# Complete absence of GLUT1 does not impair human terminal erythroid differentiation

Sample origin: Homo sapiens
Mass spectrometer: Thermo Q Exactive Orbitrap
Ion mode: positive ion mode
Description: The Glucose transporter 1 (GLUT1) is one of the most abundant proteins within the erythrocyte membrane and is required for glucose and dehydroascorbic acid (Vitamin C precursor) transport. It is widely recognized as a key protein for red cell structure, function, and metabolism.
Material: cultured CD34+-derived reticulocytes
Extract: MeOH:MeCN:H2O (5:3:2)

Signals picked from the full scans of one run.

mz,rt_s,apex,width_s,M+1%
155.9745,51,2.2e4,53,-
147.0440,51,2.2e4,6,-
154.9819,51,2.1e4,7,-
128.0708,51,1.9e4,57,-
126.9872,51,1.6e4,6,-
119.0493,51,1.3e4,3,-
288.9481,51,1.3e4,11,-
234.9564,51,1.2e4,22,-
182.0811,51,2.0e5,5,-
112.0873,51,1.2e5,62,-
165.0546,51,8.6e4,5,-
281.0508,51,2.5e4,59,-
154.9416,51,2.2e4,24,-
112.9716,51,1.8e4,9,-
179.9904,51,1.8e4,51,-
436.3418,51,1.6e4,54,-
610.1837,51,1.4e4,51,-
115.9578,51,1.3e4,23,-
195.9304,51,1.3e4,12,-
126.9555,51,1.2e4,8,-
702.2123,51,9.6e3,5,-
106.0503,52,1.0e4,12,-
99.0142,52,3.0e4,3,-
211.9404,52,1.8e4,35,-
156.0400,52,1.8e4,12,-
238.9275,52,1.5e4,32,-
322.1063,52,1.4e4,3,-
153.9978,53,7.8e4,10,-
136.9312,53,3.1e4,31,-
131.0703,53,1.6e4,10,-
333.5693,53,1.2e4,13,-
143.0815,53,1.1e4,5,-
113.0350,53,8.9e3,3,-
130.9819,54,4.1e4,11,-
210.9326,54,1.7e4,29,-
366.1325,54,1.6e4,5,-
158.9766,54,1.1e4,6,-
384.9667,54,1.1e4,47,-
91.0577,54,1.1e4,7,-
380.1118,54,1.1e5,7,16
630.0703,54,4.9e4,21,-
652.0520,54,2.3e4,20,-
188.0665,54,2.0e4,10,-
101.0239,54,1.9e4,10,-
606.0839,54,1.9e4,20,-
231.0721,54,1.8e4,9,-
402.0938,54,1.7e4,6,-
322.0767,54,1.6e4,13,-
73.0293,54,1.5e4,13,-
138.0662,55,1.3e4,47,-
118.0501,55,2.6e4,46,-
103.0507,55,1.0e4,3,-
86.0971,56,2.1e5,10,6
168.9896,56,1.1e4,8,-
177.9576,56,2.1e4,31,-
103.0871,56,1.4e4,10,-
90.9773,56,1.3e4,18,-
141.0658,56,1.1e4,11,-
392.1117,57,1.9e4,7,-
426.9910,57,1.5e4,19,-
118.0688,57,1.3e4,47,-
161.0961,57,1.0e4,47,-
112.0636,57,9.3e3,4,-
176.0375,57,8.6e3,6,-
127.0503,57,9.4e3,7,-
99.0558,58,1.5e5,15,-
188.1154,58,1.1e5,9,19
179.0926,58,7.3e4,9,12
84.0564,58,6.6e4,9,-
71.0613,58,5.5e4,15,-
260.1967,58,3.6e4,9,-
375.2234,58,2.2e4,9,-
186.0760,58,2.1e4,28,-
609.0917,58,2.0e4,23,-
126.0551,58,1.8e4,58,-
165.1129,58,1.7e4,8,-
389.1113,58,1.5e4,51,-
120.0558,58,9.9e3,4,-
201.1231,58,9.5e3,4,-
100.0636,58,6.3e4,10,-
72.0691,58,3.8e4,11,-
85.0404,58,3.7e4,11,-
444.0311,58,1.6e4,31,-
154.0974,58,1.1e4,7,-
119.0818,58,1.1e4,7,-
95.0610,58,1.0e4,7,-
126.0664,58,8.6e3,2,-
101.0432,58,8.3e3,2,-
128.1184,58,8.0e3,4,-
101.0714,59,6.5e4,11,-
589.0440,59,1.7e4,24,-
96.9615,59,9.8e3,6,-
331.2839,59,1.1e4,4,-
85.0849,59,9.4e3,10,-
245.0994,60,2.5e4,17,-
608.0883,61,9.3e4,26,-
204.0866,61,6.8e4,24,-
157.0833,61,2.4e4,11,-
172.0968,61,1.9e4,10,-
117.0913,61,1.2e4,12,-
133.9747,61,9.9e3,8,-
152.0706,61,9.9e3,16,-
262.1647,61,1.4e5,6,15
189.0522,61,4.8e4,10,-
162.0582,61,2.8e4,11,-
132.0037,61,1.9e4,53,-
345.8934,61,1.5e4,48,-
249.0538,61,1.5e4,15,-
584.0883,61,1.4e4,18,-
107.0707,61,1.4e4,8,-
210.1124,61,1.1e4,16,-
162.0761,61,1.1e4,10,-
234.9331,61,8.2e3,5,-
235.0488,62,9.4e3,3,-
194.9404,62,7.3e3,3,-
135.1017,62,1.1e4,6,-
97.9919,62,7.7e3,6,-
174.0818,63,1.1e5,8,11
168.1230,63,5.4e4,7,-
99.0142,63,3.8e4,8,-
83.5366,63,2.9e4,55,-
133.0860,63,2.8e4,8,-
202.1073,63,1.9e4,13,-
93.0373,63,1.7e4,13,-
197.0596,63,8.6e3,10,-
116.0530,63,1.0e5,10,-
410.1588,63,9.4e4,5,15
89.0604,63,9.4e4,9,-
196.1543,63,8.5e4,7,-
102.0135,63,3.5e4,51,-
83.0382,63,2.4e4,51,-
232.9800,63,1.5e4,8,-
129.0548,63,1.2e4,9,-
108.5179,63,1.0e4,12,-
151.9496,63,8.0e3,6,-
75.0269,64,5.6e4,11,-
187.0002,64,3.4e4,56,-
96.9615,64,1.1e4,37,-
446.1200,64,1.6e4,36,-
87.5063,64,1.2e4,15,-
151.0756,64,1.0e4,18,-
133.1013,64,9.2e3,6,-
184.0944,64,8.1e3,5,-
125.0027,65,1.3e4,42,-
70.0135,65,1.7e5,55,-
405.0091,65,6.1e4,30,-
245.6289,65,2.2e4,6,-
83.0395,65,1.4e4,49,-
392.1481,65,1.2e4,5,-
184.0578,65,1.1e4,10,-
464.1305,65,1.0e4,15,-
229.1797,65,9.6e3,10,-
156.0422,65,9.4e3,6,-
759.2213,65,9.3e3,5,-
122.0966,65,9.2e3,7,-
169.9773,65,9.1e3,12,-
230.1034,65,9.0e3,13,-
424.1382,66,4.3e4,5,-
99.0142,66,4.2e4,8,-
659.8342,66,3.5e4,16,-
376.6147,66,1.7e4,4,-
78.9997,66,1.2e4,43,-
195.9682,66,8.0e3,6,-
138.9954,66,7.3e3,8,-
168.0656,67,1.5e4,29,-
222.0985,67,1.4e4,16,-
217.0658,67,1.0e4,5,-
331.2840,67,9.8e3,21,-
131.0703,67,8.2e3,5,-
221.1536,67,8.0e3,8,-
197.1536,67,7.0e3,3,-
70.5152,68,8.9e3,7,-
96.5154,69,1.9e4,52,-
743.1941,70,8.2e3,8,-
235.1692,70,1.8e4,58,-
103.0871,70,1.5e4,23,-
299.0614,70,1.4e4,50,-
159.0062,70,1.4e4,51,-
81.0455,70,1.2e4,21,-
593.1571,70,1.1e4,39,-
141.0658,70,1.0e4,32,-
85.0767,71,1.6e5,58,5
422.1588,71,4.8e4,10,20
87.0924,71,4.7e4,30,-
126.1028,71,3.0e4,17,-
197.1033,71,2.1e4,12,-
137.0823,71,1.7e4,17,-
97.0402,71,1.4e4,48,-
102.0999,71,1.2e4,53,-
154.0974,71,1.1e4,18,-
87.5063,71,1.1e4,5,-
68.0504,71,1.1e4,15,-
110.5222,71,1.0e4,13,-
100.0875,71,9.9e3,11,-
237.1120,71,7.3e3,5,-
362.9848,71,5.3e4,51,-
128.1071,71,1.1e4,34,-
124.0507,71,1.1e4,5,-
142.0863,71,1.0e4,20,-
520.1392,71,1.0e4,26,-
164.9950,71,9.8e3,31,-
126.0664,71,8.8e3,8,-
120.0559,71,8.6e3,10,-
159.9619,71,7.7e3,12,-
88.1128,71,7.0e3,4,-
130.0080,72,8.9e4,55,-
179.0927,72,7.5e4,17,-
122.0715,72,4.9e4,22,-
117.0662,72,3.9e4,23,-
111.0921,72,3.3e4,25,-
238.1296,72,2.0e4,13,-
109.0764,72,1.6e4,56,-
145.1043,72,1.3e4,49,-
184.1445,72,8.9e3,37,-
759.2214,72,8.6e3,13,-
106.0503,72,7.8e3,5,-
146.1651,72,7.2e3,6,-
100.0398,72,1.8e5,22,5
84.0564,72,6.8e4,23,-
75.0561,72,6.6e4,30,-
141.0852,72,3.5e4,21,-
128.1184,72,1.2e4,11,-
142.0975,72,9.1e3,9,-
146.9802,72,7.6e3,8,-
98.0718,73,6.5e4,61,-
243.0263,73,4.5e4,43,-
96.0562,73,1.5e4,47,-
119.0818,73,1.4e4,11,-
702.2127,73,1.2e4,42,-
269.2109,73,9.9e3,7,-
186.1852,73,9.6e3,4,-
72.9380,73,3.7e4,55,-
137.9869,73,3.1e4,42,-
167.1430,73,2.0e4,62,-
229.1045,73,1.7e4,16,-
161.0028,73,1.4e4,39,-
519.2408,73,1.1e4,10,-
280.1622,73,1.0e4,42,-
150.0445,73,8.1e3,13,-
213.1847,73,7.9e3,6,-
101.0602,74,1.4e5,14,-
322.9925,74,1.2e5,45,-
99.0446,74,7.3e4,13,-
120.0238,74,6.5e4,51,-
126.9722,74,6.0e4,56,-
341.0030,74,5.4e4,44,-
110.0091,74,5.1e4,55,-
154.9668,74,4.6e4,55,-
293.1744,74,1.9e4,55,-
176.0134,74,1.6e4,47,-
149.0598,74,1.5e4,39,-
186.1124,74,1.1e4,7,-
239.2367,74,9.4e3,3,-
152.0473,74,9.0e3,6,-
481.9557,74,8.9e3,8,-
555.1762,74,8.7e3,4,-
313.2733,74,8.5e3,5,-
277.0317,74,8.4e3,18,-
163.0753,74,8.0e3,7,-
215.9116,74,7.5e3,5,-
107.9508,74,1.1e4,41,-
131.1068,74,8.6e3,29,-
70.0741,74,7.7e3,5,-
447.1169,74,7.7e3,6,-
184.9694,74,7.6e3,4,-
276.1098,75,1.4e4,56,-
225.0427,75,1.3e4,54,-
168.9896,75,1.2e4,38,-
108.5179,75,9.8e3,5,-
159.9691,75,1.3e5,51,-
148.0185,75,1.6e4,49,-
227.1640,75,1.5e4,53,-
195.9935,75,1.2e4,47,-
217.0658,75,1.0e4,27,-
144.9568,75,8.2e3,5,-
79.0550,75,7.6e3,4,-
79.5203,76,1.2e4,39,-
87.5063,76,1.1e4,7,-
151.1481,76,7.3e3,6,-
139.9632,77,3.1e4,53,-
100.9325,77,1.1e4,36,-
103.0395,77,8.4e3,18,-
115.0506,77,1.5e4,49,-
157.9738,77,8.3e3,14,-
380.1482,78,1.0e5,19,16
283.2628,78,1.9e4,58,-
71.5304,78,1.3e4,46,-
239.1487,78,9.3e3,11,-
269.2836,78,8.2e3,6,-
129.9346,78,7.2e3,5,-
148.9770,78,4.8e4,50,-
273.0907,78,4.4e4,65,-
170.0964,78,2.0e4,60,-
257.2472,78,1.5e4,48,-
628.1941,78,1.4e4,50,-
133.1013,78,9.2e3,11,-
113.0349,78,8.7e3,8,-
106.0503,78,8.0e3,4,-
112.0510,78,7.0e3,5,-
183.1019,79,1.0e4,22,-
103.0507,79,9.4e3,30,-
90.9483,79,8.9e3,20,-
508.1881,79,8.3e3,12,-
95.0610,79,7.6e3,15,-
140.9617,79,6.6e3,4,-
103.0758,79,2.1e4,56,-
171.1379,79,1.7e4,55,-
86.0071,79,1.7e4,51,-
143.0396,80,2.8e4,61,-
121.0844,80,1.9e4,13,-
167.0896,80,1.7e4,14,-
145.0352,80,1.4e4,47,-
269.2108,80,8.6e3,4,-
99.0142,80,3.4e4,4,-
209.0920,80,1.9e4,16,-
162.0019,80,1.1e4,38,-
183.1379,80,9.3e3,12,-
232.1189,80,9.0e3,7,-
184.9694,80,7.4e3,14,-
481.9553,80,7.1e3,4,-
111.0099,81,8.3e3,5,-
90.9773,82,7.8e3,6,-
166.0863,82,1.7e5,14,-
120.0810,82,1.5e5,14,-
149.9665,82,1.6e4,42,-
758.2210,82,1.4e4,49,-
78.9979,82,1.1e4,42,-
667.1758,82,1.1e4,48,-
87.5063,82,1.1e4,4,-
129.9345,82,6.4e3,3,-
631.8029,83,5.7e4,16,-
614.7763,83,4.0e4,16,-
116.9766,83,1.1e4,42,-
75.0449,83,9.1e3,6,-
142.0863,83,8.7e3,13,-
146.1651,83,6.8e3,7,-
137.9642,83,2.0e4,53,-
82.0145,84,3.1e4,55,-
150.0141,84,1.3e4,43,-
128.0194,84,4.2e4,54,-
190.9928,85,1.5e4,43,-
106.9924,85,4.7e4,52,-
636.7582,85,2.2e4,12,-
121.9664,85,1.4e4,49,-
198.0008,85,1.2e4,37,-
743.1935,85,8.3e3,19,-
124.0507,85,7.8e3,8,-
146.9802,85,7.5e3,3,-
137.0597,85,6.8e3,4,-
79.0186,86,2.3e5,51,-
125.9864,86,1.0e5,55,-
71.0300,86,7.3e4,53,-
143.9968,86,1.9e4,50,-
91.0579,86,1.3e4,34,-
119.0818,86,1.0e4,17,-
70.5151,86,9.6e3,10,-
537.1660,86,8.6e3,26,-
429.0882,86,8.1e3,4,-
180.9896,86,7.9e3,6,-
155.0814,86,7.2e3,4,-
611.1850,86,6.7e3,8,-
129.9791,86,6.6e3,3,-
88.0238,86,5.5e4,49,-
125.0235,86,4.5e4,14,-
99.0142,86,3.7e4,8,-
187.0939,87,6.7e4,16,-
84.9604,87,6.3e4,54,-
121.9718,87,3.4e4,44,-
207.9852,87,1.2e4,48,-
331.2839,87,1.1e4,13,-
71.0864,87,1.1e4,42,-
280.9604,87,1.1e4,20,-
221.1537,87,9.1e3,2,-
113.0350,87,9.1e3,5,-
121.0287,87,8.6e3,10,-
239.2368,87,8.4e3,16,-
162.0760,87,7.7e3,6,-
135.0807,87,7.3e3,16,-
107.0707,87,7.2e3,4,-
116.9665,88,4.6e4,43,-
424.1742,88,2.3e4,15,-
87.5061,88,9.1e3,4,-
138.9953,88,7.4e3,11,-
128.1184,88,9.5e3,6,-
124.0588,89,9.0e3,8,-
122.0603,89,8.4e3,10,-
186.0760,90,8.0e3,4,-
167.9771,90,4.3e4,44,-
159.1379,90,2.4e4,52,-
99.5317,90,1.9e4,46,-
239.1058,90,1.4e4,45,-
151.9496,90,9.5e3,16,-
81.0151,90,8.0e3,3,-
313.2733,90,7.9e3,7,-
139.9821,91,2.8e5,43,-
162.9981,91,1.1e5,43,-
122.0195,91,2.2e4,50,-
112.9562,91,2.0e4,54,-
72.0287,91,1.7e4,49,-
89.9405,91,1.5e4,51,-
